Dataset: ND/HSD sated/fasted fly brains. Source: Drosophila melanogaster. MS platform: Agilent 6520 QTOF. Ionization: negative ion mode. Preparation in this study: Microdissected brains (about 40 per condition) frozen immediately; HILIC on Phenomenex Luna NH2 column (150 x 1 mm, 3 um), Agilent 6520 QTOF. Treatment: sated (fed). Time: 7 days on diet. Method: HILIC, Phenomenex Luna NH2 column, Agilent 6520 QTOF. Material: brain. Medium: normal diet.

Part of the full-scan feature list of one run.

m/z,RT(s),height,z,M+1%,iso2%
457.249,1723,7.2e2,-,-,-
195.035,1723,6.9e2,-,-,-
442.873,1724,9.1e2,-,-,-
291.088,1724,8.2e2,-,-,-
413.858,1726,1.2e3,-,-,-
339.898,1726,9.4e2,-,-,-
596.809,1729,8.7e2,-,-,-
257.924,1730,1.8e3,-,-,-
285.098,1730,1.1e3,-,-,-
287.911,1730,9.1e2,-,-,-
173.078,1730,8.4e2,-,-,-
478.837,1730,7.9e2,-,-,-
254.904,1730,7.8e2,-,-,-
313.906,1730,7.3e2,-,-,-
356.992,1731,9.9e2,-,-,-
138.936,1732,9.3e2,-,-,-
171.136,1736,9.6e2,-,-,-
374.857,1736,8.4e2,-,-,-
196.906,1737,8.9e2,-,-,-
711.478,1737,7.2e2,-,-,-
470.756,1737,7.2e2,-,-,-
655.791,1738,7.5e2,-,-,-
156.946,1739,2.4e3,-,-,-
499.843,1739,1.1e3,-,-,-
177.042,1739,9.6e2,-,-,-
272.879,1739,7.0e2,-,-,-
439.873,1740,1.3e3,-,-,-
612.786,1740,1.0e3,-,-,-
314.896,1740,9.4e2,-,-,-
442.870,1740,8.4e2,-,-,-
233.047,1742,7.7e2,-,-,-
579.815,1743,1.7e3,-,-,-
656.794,1745,1.4e3,-,-,-
227.204,1745,7.2e2,-,-,-
173.077,1746,9.1e2,-,-,-
417.072,1746,8.0e2,-,-,-
612.784,1747,8.5e2,-,-,-
254.905,1748,9.5e2,-,-,-
193.055,1748,8.5e2,-,-,-
430.834,1749,1.4e3,-,-,-
